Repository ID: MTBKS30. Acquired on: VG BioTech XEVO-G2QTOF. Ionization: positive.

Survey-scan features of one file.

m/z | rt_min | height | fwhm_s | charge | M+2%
138.091 | 1.79 | 2.8e2 | 1 | - | -
241.158 | 1.79 | 3.2e2 | 1 | - | -
136.077 | 1.79 | 5.8e2 | 1 | - | -
113.963 | 1.80 | 4.1e2 | 1 | - | -
136.073 | 1.80 | 3.9e2 | 1 | - | -
176.093 | 1.81 | 4.1e2 | 2 | - | -
133.105 | 1.81 | 3.5e2 | 1 | - | -
307.584 | 1.82 | 3.1e2 | 1 | - | -
308.097 | 1.82 | 3.9e2 | 1 | - | -
128.951 | 1.83 | 6.0e2 | 5 | - | -
169.978 | 1.83 | 3.8e2 | 2 | - | -
308.090 | 1.83 | 4.3e2 | 3 | - | -
308.086 | 1.84 | 4.2e2 | 1 | - | -
182.985 | 1.84 | 3.0e2 | 1 | - | -
169.976 | 1.84 | 3.0e2 | 3 | - | -
186.955 | 1.86 | 3.2e2 | 2 | - | -
269.108 | 1.86 | 7.6e2 | 3 | - | -
152.056 | 1.86 | 3.6e2 | 2 | - | -
202.952 | 1.87 | 7.0e2 | 4 | - | -
133.105 | 1.88 | 5.4e2 | 3 | - | -
186.075 | 1.89 | 6.8e2 | 2 | - | -
171.993 | 1.89 | 3.1e2 | 1 | - | -
202.951 | 1.90 | 5.8e2 | 3 | - | -
166.087 | 1.90 | 3.2e2 | 1 | - | -
307.085 | 1.90 | 4.0e2 | 1 | - | -
86.098 | 1.91 | 4.6e2 | 1 | - | -
130.962 | 1.92 | 4.4e2 | 1 | - | -
355.097 | 1.92 | 3.2e2 | 1 | - | -
166.084 | 1.92 | 3.1e2 | 1 | - | -
308.096 | 1.92 | 4.3e2 | 1 | - | -
169.976 | 1.93 | 3.9e2 | 3 | - | -
308.092 | 1.93 | 3.5e2 | 1 | - | -
202.955 | 1.93 | 3.6e2 | 1 | - | -
193.072 | 1.93 | 2.9e2 | 1 | - | -
307.082 | 1.94 | 3.3e2 | 2 | - | -
411.068 | 1.95 | 4.3e2 | 2 | - | -
186.956 | 1.95 | 3.4e2 | 1 | - | -
313.092 | 1.95 | 3.0e2 | 1 | - | -
182.985 | 1.96 | 3.5e2 | 1 | - | -
202.952 | 1.96 | 6.8e2 | 3 | - | -
411.079 | 1.96 | 2.8e2 | 1 | - | -
138.054 | 1.97 | 3.6e2 | 4 | - | -
113.963 | 1.97 | 3.0e2 | 1 | - | -
337.093 | 1.98 | 3.5e2 | 0 | - | -
180.085 | 1.98 | 3.1e2 | 1 | - | -
411.068 | 1.98 | 5.2e2 | 2 | - | -
467.052 | 1.98 | 3.1e2 | 1 | - | -
426.028 | 1.99 | 4.1e2 | 0 | - | -
197.080 | 1.99 | 3.7e2 | 1 | - | -
411.063 | 2.00 | 5.3e2 | 1 | - | -
313.093 | 2.00 | 4.3e2 | 2 | 1 | -
221.094 | 2.01 | 3.1e2 | 2 | - | -
411.072 | 2.01 | 6.3e2 | 3 | - | -
337.094 | 2.01 | 3.4e2 | 3 | - | -
308.098 | 2.01 | 3.0e2 | 1 | - | -
157.048 | 2.01 | 2.9e2 | 1 | - | -
193.071 | 2.01 | 7.3e2 | 6 | - | -
337.089 | 2.02 | 4.9e2 | 2 | - | -
313.096 | 2.02 | 3.1e2 | 3 | - | -
166.085 | 2.02 | 4.4e2 | 6 | - | -
139.038 | 2.02 | 3.0e2 | 1 | - | -
467.052 | 2.02 | 3.2e2 | 2 | - | -
202.951 | 2.03 | 6.1e2 | 3 | - | -
353.081 | 2.03 | 3.7e2 | 2 | - | -
356.104 | 2.03 | 3.6e2 | 1 | - | -
411.079 | 2.03 | 3.4e2 | 1 | - | -
426.030 | 2.03 | 3.1e2 | 1 | - | -
129.053 | 2.03 | 3.0e2 | 3 | - | -
353.090 | 2.03 | 3.9e2 | 1 | - | -
308.086 | 2.03 | 2.9e2 | 1 | - | -
411.063 | 2.03 | 4.0e2 | 1 | - | -
182.987 | 2.03 | 3.4e2 | 3 | - | -
166.090 | 2.04 | 4.3e2 | 2 | - | -
230.106 | 2.04 | 4.0e2 | 2 | - | -
305.065 | 2.04 | 3.8e2 | 1 | - | -
147.065 | 2.05 | 2.8e2 | 2 | - | -
168.102 | 2.05 | 4.3e2 | 2 | - | -
169.974 | 2.05 | 4.0e2 | 1 | - | -
303.081 | 2.06 | 3.3e2 | 1 | - | -
111.020 | 2.06 | 3.1e2 | 5 | - | -
303.088 | 2.06 | 3.1e2 | 1 | - | -
182.985 | 2.07 | 4.5e2 | 1 | - | -
120.081 | 2.07 | 3.4e2 | 1 | - | -
169.980 | 2.07 | 2.9e2 | 1 | - | -
180.088 | 2.08 | 4.3e2 | 3 | - | -
180.085 | 2.09 | 4.6e2 | 1 | - | -
166.087 | 2.09 | 4.2e2 | 3 | - | -
130.972 | 2.09 | 4.0e2 | 2 | - | -
342.143 | 2.09 | 4.3e2 | 3 | - | -
202.952 | 2.12 | 6.6e2 | 7 | - | -
186.956 | 2.14 | 3.8e2 | 7 | - | -
538.134 | 2.14 | 3.3e2 | 1 | - | -
538.128 | 2.14 | 4.0e2 | 1 | - | -
171.992 | 2.16 | 3.1e2 | 6 | - | -
169.976 | 2.16 | 4.7e2 | 5 | - | -
163.036 | 2.17 | 2.9e2 | 2 | - | -
202.950 | 2.18 | 6.6e2 | 3 | - | -
193.070 | 2.19 | 5.6e2 | 2 | - | -
139.039 | 2.19 | 4.2e2 | 2 | - | -
355.102 | 2.19 | 5.7e2 | 1 | - | -
186.958 | 2.20 | 3.4e2 | 1 | - | -
106.064 | 2.20 | 3.4e2 | 2 | - | -
106.066 | 2.20 | 3.0e2 | 2 | - | -
247.125 | 2.20 | 3.2e2 | 2 | - | -
186.956 | 2.21 | 3.3e2 | 2 | - | -
202.951 | 2.22 | 6.6e2 | 4 | - | -
355.100 | 2.22 | 4.7e2 | 1 | - | -
247.128 | 2.22 | 4.5e2 | 1 | - | -
182.983 | 2.23 | 3.1e2 | 3 | - | -
171.992 | 2.23 | 3.0e2 | 1 | - | -
110.020 | 2.24 | 3.3e2 | 2 | - | -
169.976 | 2.24 | 3.5e2 | 2 | - | -
111.019 | 2.25 | 3.8e2 | 3 | - | -
182.985 | 2.26 | 3.8e2 | 4 | - | -
163.037 | 2.27 | 3.5e2 | 1 | - | -
103.055 | 2.28 | 5.4e2 | 2 | - | -
103.054 | 2.28 | 5.6e2 | 3 | - | -
168.092 | 2.29 | 4.1e2 | 2 | - | -
542.223 | 2.29 | 7.0e2 | 3 | 1 | -
163.039 | 2.29 | 5.4e2 | 2 | - | -
127.072 | 2.29 | 3.0e2 | 1 | - | -
158.080 | 2.30 | 3.6e2 | 1 | - | -
169.978 | 2.30 | 5.5e2 | 1 | - | -
542.221 | 2.31 | 6.1e2 | 1 | - | -
202.950 | 2.31 | 4.3e2 | 2 | - | -
415.103 | 2.32 | 3.4e2 | 2 | - | -
182.989 | 2.32 | 3.1e2 | 1 | - | -
165.054 | 2.32 | 3.7e2 | 4 | - | -
186.954 | 2.33 | 3.6e2 | 2 | - | -
186.958 | 2.34 | 3.8e2 | 6 | - | -
251.141 | 2.34 | 3.7e2 | 1 | - | -
169.979 | 2.34 | 3.8e2 | 2 | - | -
158.082 | 2.34 | 4.0e2 | 1 | - | -
89.506 | 2.35 | 2.9e2 | 1 | - | -
169.976 | 2.35 | 5.0e2 | 1 | - | -
202.949 | 2.36 | 4.7e2 | 3 | - | -
169.973 | 2.36 | 2.9e2 | 1 | - | -
186.951 | 2.38 | 3.6e2 | 1 | - | -
169.051 | 2.38 | 4.0e2 | 1 | - | -
182.983 | 2.38 | 3.6e2 | 1 | - | -
111.019 | 2.39 | 4.0e2 | 1 | - | -
169.977 | 2.40 | 5.1e2 | 1 | - | -
169.048 | 2.40 | 3.6e2 | 2 | - | -
517.130 | 2.41 | 4.1e2 | 0 | - | -
691.188 | 2.42 | 6.0e2 | 1 | - | -
202.951 | 2.42 | 5.5e2 | 4 | - | -
273.057 | 2.42 | 3.3e2 | 1 | - | -
182.981 | 2.42 | 2.9e2 | 1 | - | -
158.078 | 2.43 | 6.1e2 | 1 | - | -
355.105 | 2.43 | 7.1e2 | 0 | - | -
141.959 | 2.43 | 4.4e2 | 8 | - | -
252.145 | 2.43 | 4.3e2 | 1 | - | -
169.978 | 2.43 | 4.0e2 | 1 | - | -
692.199 | 2.44 | 3.7e2 | 1 | - | -
128.950 | 2.44 | 6.6e2 | 9 | - | -
273.061 | 2.44 | 4.3e2 | 1 | - | -
110.019 | 2.44 | 4.0e2 | 1 | - | -
691.208 | 2.44 | 3.8e2 | 1 | - | -
660.175 | 2.44 | 3.7e2 | 3 | - | -
356.104 | 2.45 | 3.1e2 | 2 | - | -
158.081 | 2.45 | 7.8e2 | 5 | - | -
341.065 | 2.45 | 3.8e2 | 1 | - | -
481.210 | 2.45 | 7.1e2 | 1 | - | -
689.177 | 2.46 | 3.7e2 | 2 | 1 | -
515.106 | 2.46 | 4.8e2 | 2 | - | -
341.073 | 2.46 | 3.4e2 | 1 | - | -
710.216 | 2.46 | 3.7e2 | 1 | - | -
273.054 | 2.46 | 2.9e2 | 1 | - | -
337.092 | 2.47 | 6.9e2 | 1 | - | -
689.167 | 2.47 | 3.2e2 | 1 | - | -
726.215 | 2.47 | 3.1e2 | 1 | 1 | -
169.977 | 2.47 | 4.5e2 | 2 | - | -
169.981 | 2.47 | 3.0e2 | 1 | - | -
157.050 | 2.47 | 3.5e2 | 1 | - | -
273.058 | 2.47 | 6.0e2 | 1 | - | -
327.106 | 2.48 | 5.0e2 | 1 | - | -
747.152 | 2.48 | 4.4e2 | 2 | 1 | -
182.987 | 2.48 | 3.9e2 | 2 | - | -
337.082 | 2.48 | 3.9e2 | 1 | - | -
135.044 | 2.48 | 3.5e2 | 3 | - | -
341.066 | 2.48 | 6.9e2 | 2 | 1 | -
518.146 | 2.48 | 6.4e2 | 1 | - | -
396.127 | 2.48 | 3.3e2 | 2 | - | -
111.022 | 2.48 | 3.1e2 | 1 | - | -
689.154 | 2.48 | 2.9e2 | 1 | - | -
139.038 | 2.48 | 2.9e2 | 2 | - | -
273.054 | 2.48 | 4.1e2 | 1 | - | -
706.165 | 2.48 | 4.1e2 | 1 | - | -
762.124 | 2.48 | 3.3e2 | 1 | - | -
516.122 | 2.49 | 5.3e2 | 2 | - | -
141.958 | 2.49 | 3.8e2 | 4 | - | -
519.139 | 2.49 | 2.9e2 | 2 | - | -
179.032 | 2.49 | 4.8e2 | 2 | - | -
393.055 | 2.49 | 3.2e2 | 1 | - | -
689.164 | 2.49 | 3.2e2 | 1 | 1 | -
341.071 | 2.49 | 4.4e2 | 1 | - | -
327.110 | 2.50 | 3.1e2 | 1 | - | -
186.956 | 2.50 | 4.2e2 | 3 | - | -
707.179 | 2.50 | 3.9e2 | 2 | - | -
181.048 | 2.50 | 3.2e2 | 3 | - | -
709.209 | 2.50 | 5.7e2 | 1 | - | -
341.059 | 2.50 | 3.6e2 | 1 | - | -
353.085 | 2.50 | 3.3e2 | 1 | - | -
709.180 | 2.50 | 4.6e2 | 1 | - | -
337.091 | 2.51 | 7.8e2 | 2 | - | -
356.107 | 2.51 | 3.0e2 | 1 | - | -
186.956 | 2.52 | 4.6e2 | 4 | - | -
171.992 | 2.53 | 2.8e2 | 3 | - | -
355.106 | 2.53 | 6.3e2 | 1 | - | -
202.953 | 2.54 | 5.1e2 | 1 | - | -
169.976 | 2.55 | 5.6e2 | 2 | - | -
202.955 | 2.56 | 3.7e2 | 1 | - | -
517.144 | 2.56 | 3.3e2 | 0 | - | -
342.212 | 2.57 | 3.2e2 | 1 | - | -
517.126 | 2.57 | 5.3e2 | 1 | - | -
110.020 | 2.57 | 4.7e2 | 3 | - | -
202.951 | 2.57 | 4.1e2 | 4 | - | -
139.039 | 2.57 | 3.1e2 | 2 | - | -
182.984 | 2.58 | 4.2e2 | 1 | - | -
517.133 | 2.59 | 5.0e2 | 5 | - | -
111.020 | 2.59 | 3.5e2 | 5 | - | -
691.192 | 2.60 | 4.6e2 | 1 | - | -
182.985 | 2.60 | 3.9e2 | 4 | - | -
206.048 | 2.60 | 3.8e2 | 1 | - | -
171.991 | 2.60 | 3.9e2 | 1 | - | -
113.963 | 2.61 | 4.7e2 | 2 | - | -
141.958 | 2.61 | 4.6e2 | 2 | - | -
709.197 | 2.61 | 3.5e2 | 3 | - | -
517.139 | 2.63 | 4.2e2 | 2 | - | -
288.018 | 2.64 | 6.0e2 | 2 | - | -
147.063 | 2.64 | 4.0e2 | 1 | - | -
760.091 | 2.64 | 4.9e2 | 1 | - | -
165.047 | 2.64 | 3.9e2 | 0 | - | -
761.083 | 2.65 | 3.2e2 | 1 | - | -
450.045 | 2.65 | 3.1e2 | 2 | - | -
139.039 | 2.65 | 2.9e2 | 1 | - | -
763.113 | 2.65 | 6.8e2 | 3 | - | -
760.105 | 2.65 | 3.6e2 | 1 | - | -
129.054 | 2.65 | 3.5e2 | 2 | - | -
409.014 | 2.65 | 3.1e2 | 1 | - | -
1118.194 | 2.65 | 2.9e2 | 1 | - | -
157.049 | 2.65 | 5.4e2 | 2 | - | -
709.205 | 2.65 | 3.4e2 | 2 | - | -
374.071 | 2.65 | 3.1e2 | 1 | - | -
354.087 | 2.66 | 7.2e2 | 2 | - | -
764.119 | 2.66 | 3.3e2 | 2 | - | -
1115.200 | 2.66 | 2.9e2 | 1 | - | -
288.017 | 2.66 | 6.8e2 | 2 | - | -
180.038 | 2.66 | 4.5e2 | 3 | - | -
139.036 | 2.66 | 3.4e2 | 1 | - | -
335.075 | 2.66 | 3.1e2 | 1 | - | -
325.093 | 2.67 | 6.9e2 | 1 | - | -
1117.177 | 2.67 | 4.0e2 | 1 | - | -
338.090 | 2.67 | 3.9e2 | 1 | - | -
551.125 | 2.67 | 5.3e2 | 3 | - | -
135.042 | 2.67 | 4.3e2 | 1 | - | -
1471.281 | 2.67 | 3.5e2 | 2 | - | -
182.984 | 2.67 | 3.1e2 | 1 | - | -
111.043 | 2.67 | 2.9e2 | 3 | - | -
391.042 | 2.67 | 6.8e2 | 2 | - | -
177.054 | 2.67 | 2.8e2 | 1 | - | -
517.126 | 2.68 | 5.7e2 | 1 | - | -
761.101 | 2.68 | 4.2e2 | 4 | - | -
193.071 | 2.68 | 3.1e2 | 1 | - | -
517.133 | 2.68 | 5.4e2 | 1 | - | -
601.094 | 2.68 | 5.0e2 | 2 | - | -
1119.204 | 2.68 | 4.9e2 | 1 | 1 | -
395.061 | 2.68 | 4.1e2 | 1 | - | -
377.084 | 2.68 | 3.5e2 | 2 | - | -
135.044 | 2.68 | 6.9e2 | 3 | - | -
497.101 | 2.68 | 5.7e2 | 1 | - | -
763.098 | 2.68 | 3.5e2 | 2 | - | -
1472.295 | 2.68 | 2.9e2 | 3 | - | -
193.067 | 2.69 | 3.4e2 | 2 | - | -
707.184 | 2.69 | 6.7e2 | 2 | 1 | -
728.165 | 2.69 | 5.5e2 | 1 | - | -
335.073 | 2.69 | 4.8e2 | 2 | - | -
728.184 | 2.69 | 4.0e2 | 1 | - | -
395.046 | 2.69 | 2.9e2 | 2 | - | -
709.192 | 2.69 | 4.9e2 | 2 | - | -
1471.339 | 2.70 | 3.0e2 | 2 | - | -
1115.210 | 2.70 | 5.9e2 | 1 | - | -
288.011 | 2.70 | 4.1e2 | 1 | - | -
139.037 | 2.70 | 4.1e2 | 1 | - | -
449.197 | 2.70 | 5.2e2 | 0 | - | -
1063.305 | 2.70 | 3.2e2 | 1 | - | -
1471.301 | 2.70 | 5.0e2 | 2 | 1 | -
141.957 | 2.70 | 4.4e2 | 1 | - | -
1470.316 | 2.70 | 3.0e2 | 1 | - | -
517.132 | 2.70 | 5.8e2 | 1 | - | -
707.185 | 2.70 | 4.9e2 | 1 | - | -
335.078 | 2.71 | 7.0e2 | 1 | - | -
338.099 | 2.71 | 6.9e2 | 2 | 1 | -
515.116 | 2.71 | 6.0e2 | 1 | - | -
551.129 | 2.71 | 4.7e2 | 2 | - | -
728.169 | 2.71 | 3.9e2 | 2 | 2 | -
398.153 | 2.71 | 3.7e2 | 1 | - | -
763.117 | 2.71 | 6.3e2 | 2 | - | -
1114.191 | 2.71 | 6.0e2 | 3 | - | -
157.047 | 2.71 | 3.2e2 | 1 | - | -
182.050 | 2.71 | 3.5e2 | 1 | - | -
762.108 | 2.72 | 6.5e2 | 1 | - | -
398.144 | 2.72 | 5.0e2 | 1 | - | -
1118.233 | 2.72 | 4.2e2 | 1 | - | -
1471.290 | 2.72 | 4.1e2 | 1 | - | -
357.106 | 2.72 | 6.6e2 | 2 | - | -
1116.191 | 2.72 | 6.6e2 | 1 | - | -
691.199 | 2.72 | 6.5e2 | 1 | - | -
763.125 | 2.72 | 4.7e2 | 3 | 1 | -
691.180 | 2.72 | 7.7e2 | 1 | - | -
307.080 | 2.72 | 4.0e2 | 1 | - | -
1114.210 | 2.72 | 3.1e2 | 1 | - | -
497.117 | 2.72 | 2.8e2 | 1 | - | -
601.095 | 2.73 | 3.5e2 | 1 | - | -
357.120 | 2.73 | 3.4e2 | 1 | - | -
288.018 | 2.73 | 5.8e2 | 4 | - | -
728.676 | 2.73 | 3.6e2 | 1 | - | -
498.010 | 2.73 | 3.6e2 | 2 | - | -
400.158 | 2.74 | 5.0e2 | 1 | - | -
307.083 | 2.74 | 4.0e2 | 1 | - | -
551.121 | 2.74 | 3.6e2 | 1 | 2 | -
448.185 | 2.74 | 5.8e2 | 1 | - | -
395.056 | 2.74 | 3.3e2 | 1 | - | -
408.007 | 2.74 | 4.6e2 | 1 | - | -
139.040 | 2.74 | 3.5e2 | 1 | - | -
374.076 | 2.74 | 2.8e2 | 1 | - | -
449.040 | 2.75 | 3.3e2 | 3 | - | -
325.094 | 2.75 | 6.0e2 | 1 | 1 | -
762.107 | 2.75 | 4.2e2 | 1 | - | -
354.086 | 2.76 | 4.2e2 | 1 | - | -
691.178 | 2.76 | 6.8e2 | 1 | - | -
111.022 | 2.76 | 3.0e2 | 1 | - | -
134.036 | 2.76 | 2.9e2 | 2 | - | -
186.956 | 2.77 | 3.8e2 | 1 | - | -
408.017 | 2.77 | 3.6e2 | 4 | - | -
354.093 | 2.77 | 4.4e2 | 2 | - | -
449.037 | 2.78 | 3.2e2 | 1 | - | -
206.102 | 2.78 | 6.7e2 | 1 | - | -
559.182 | 2.78 | 3.2e2 | 1 | 1 | -
146.060 | 2.79 | 5.9e2 | 2 | 1 | -
356.113 | 2.79 | 3.4e2 | 1 | - | -
353.087 | 2.79 | 3.7e2 | 2 | - | -
393.054 | 2.79 | 6.4e2 | 2 | - | -
356.104 | 2.79 | 2.9e2 | 2 | 1 | -
209.091 | 2.79 | 3.0e2 | 1 | - | -
162.055 | 2.80 | 4.1e2 | 3 | - | -
691.186 | 2.80 | 3.6e2 | 1 | - | -
559.196 | 2.80 | 4.3e2 | 2 | - | -
171.992 | 2.80 | 3.0e2 | 1 | - | -
202.952 | 2.81 | 3.5e2 | 1 | - | -
691.198 | 2.81 | 2.9e2 | 1 | - | -
186.954 | 2.81 | 2.8e2 | 2 | - | -
169.977 | 2.81 | 3.9e2 | 2 | - | -
413.143 | 2.82 | 3.4e2 | 1 | - | -
181.050 | 2.82 | 3.7e2 | 1 | - | -
182.986 | 2.83 | 3.5e2 | 2 | - | -
137.060 | 2.83 | 4.2e2 | 2 | - | -
393.057 | 2.84 | 4.0e2 | 2 | - | -
179.033 | 2.84 | 6.9e2 | 3 | 1 | -
202.950 | 2.84 | 3.6e2 | 2 | - | -
182.983 | 2.84 | 3.0e2 | 1 | - | -
111.020 | 2.84 | 4.8e2 | 1 | - | -
355.108 | 2.85 | 6.8e2 | 1 | - | -
186.957 | 2.85 | 5.3e2 | 2 | - | -
190.086 | 2.85 | 3.0e2 | 1 | - | -
169.977 | 2.85 | 4.4e2 | 2 | - | -
158.005 | 2.85 | 2.9e2 | 2 | - | -
130.969 | 2.86 | 3.9e2 | 1 | - | -
171.993 | 2.86 | 2.9e2 | 1 | - | -
141.961 | 2.87 | 3.0e2 | 1 | - | -
179.037 | 2.87 | 4.0e2 | 1 | - | -
177.055 | 2.87 | 3.2e2 | 1 | - | -
266.157 | 2.87 | 2.9e2 | 2 | - | -
111.020 | 2.87 | 3.8e2 | 2 | - | -
355.103 | 2.88 | 6.4e2 | 2 | - | -
141.958 | 2.88 | 3.1e2 | 2 | - | -
627.151 | 2.89 | 3.4e2 | 1 | - | -
164.042 | 2.89 | 3.5e2 | 3 | - | -
171.991 | 2.90 | 3.8e2 | 2 | - | -
169.087 | 2.90 | 3.0e2 | 1 | - | -
110.021 | 2.90 | 4.3e2 | 3 | - | -
355.098 | 2.91 | 4.0e2 | 2 | - | -
128.952 | 2.91 | 3.7e2 | 1 | - | -
775.247 | 2.92 | 3.4e2 | 1 | - | -
627.161 | 2.92 | 7.2e2 | 1 | - | -
128.950 | 2.92 | 5.1e2 | 5 | - | -
517.137 | 2.93 | 2.9e2 | 3 | - | -
110.020 | 2.93 | 4.8e2 | 2 | - | -
127.075 | 2.93 | 2.9e2 | 0 | - | -
627.142 | 2.93 | 3.7e2 | 1 | - | -
141.958 | 2.93 | 3.0e2 | 1 | - | -
169.977 | 2.94 | 5.0e2 | 1 | - | -
465.101 | 2.94 | 5.9e2 | 2 | - | -
709.202 | 2.95 | 3.4e2 | 0 | - | -
775.214 | 2.96 | 3.6e2 | 1 | - | -
164.041 | 2.96 | 2.9e2 | 1 | - | -
355.101 | 2.97 | 2.9e2 | 1 | - | -
202.952 | 2.97 | 3.3e2 | 1 | - | -
141.959 | 2.98 | 3.0e2 | 1 | - | -
182.989 | 2.98 | 2.9e2 | 1 | - | -
